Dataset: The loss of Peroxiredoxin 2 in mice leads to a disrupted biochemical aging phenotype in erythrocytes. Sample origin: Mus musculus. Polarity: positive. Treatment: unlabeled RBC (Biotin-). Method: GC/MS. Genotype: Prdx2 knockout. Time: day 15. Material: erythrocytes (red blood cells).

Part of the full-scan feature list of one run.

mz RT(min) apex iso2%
276.5 9.35 2.6e5 -
294.6 9.35 7.2e4 -
189.1 9.35 2.1e5 -
203.3 9.35 1.8e5 -
291.0 9.35 1.6e5 -
161.1 9.35 1.3e5 -
91.2 9.35 1.3e5 -
128.1 9.35 1.3e5 -
148.1 9.35 1.1e5 -
191.1 9.35 9.4e4 -
129.1 9.35 9.0e4 -
149.0 9.35 8.0e4 -
66.1 9.35 7.7e4 -
146.2 9.35 7.5e4 -
274.3 9.35 7.3e4 -
144.3 9.35 6.4e4 -
93.2 9.35 6.3e4 -
261.3 9.36 2.2e5 -
189.4 9.36 1.7e5 -
145.1 9.36 1.6e5 -
55.1 9.36 1.4e5 -
205.2 9.36 1.3e5 -
115.2 9.36 1.3e5 -
165.3 9.36 1.2e5 -
105.0 9.36 1.1e5 -
119.1 9.36 1.1e5 -
133.2 9.36 1.1e5 -
262.3 9.36 7.4e4 -
219.1 9.36 7.3e4 -
116.9 9.36 6.8e4 -
141.0 9.36 6.8e4 -
177.2 9.36 8.9e4 -
130.1 9.36 7.9e4 -
96.2 9.36 7.6e4 -
131.2 9.36 7.5e4 -
105.3 9.36 7.2e4 -
119.8 9.36 6.9e4 -
69.4 9.36 6.3e4 -
206.3 9.38 7.4e4 -
72.5 9.41 1.3e5 -
209.1 9.41 7.4e4 -
84.1 9.43 1.3e5 -
74.3 9.43 1.0e5 -
206.3 9.43 1.0e5 -
156.0 9.43 7.2e4 -
86.2 9.44 8.3e4 -
146.5 9.44 8.1e4 -
96.2 9.44 7.5e4 -
217.2 9.47 2.9e5 19
72.4 9.47 2.7e5 -
128.1 9.47 1.8e5 -
129.1 9.47 1.1e5 -
55.1 9.47 1.1e5 -
77.2 9.48 7.3e4 -
86.1 9.50 1.0e5 -
72.0 9.51 7.6e4 -
299.2 9.51 6.9e4 -
281.2 9.53 1.0e5 -
191.1 9.53 9.5e4 -
146.4 9.54 7.4e4 -
72.4 9.55 7.5e4 -
208.2 9.56 1.4e5 -
125.6 9.57 1.1e5 -
329.3 9.57 7.9e4 -
128.1 9.57 3.1e5 -
216.3 9.57 2.6e5 -
204.2 9.57 2.4e5 -
225.9 9.57 1.6e5 -
188.2 9.57 1.5e5 -
211.3 9.57 1.4e5 -
205.2 9.57 1.4e5 -
131.1 9.57 1.2e5 -
149.1 9.57 1.2e5 -
202.2 9.57 1.2e5 -
344.3 9.57 1.1e5 -
139.2 9.57 1.0e5 -
172.1 9.57 8.8e4 -
224.9 9.57 8.2e4 -
112.8 9.57 8.2e4 -
200.4 9.57 7.7e4 -
129.0 9.57 7.3e4 -
127.3 9.57 7.3e4 -
187.4 9.57 6.9e4 -
212.4 9.57 6.5e4 -
129.9 9.57 6.3e4 -
72.2 9.57 2.0e5 -
126.2 9.57 2.0e5 -
133.1 9.57 1.7e5 -
59.1 9.57 1.2e5 -
77.3 9.57 9.4e4 -
100.1 9.57 8.8e4 -
218.2 9.57 8.2e4 -
130.3 9.57 7.0e4 -
76.2 9.57 6.3e4 -
114.1 9.58 8.9e4 -
66.1 9.60 6.3e4 -
206.3 9.62 9.3e4 -
209.2 9.66 7.4e4 -
75.4 9.68 6.8e4 -
193.1 9.69 6.8e4 -
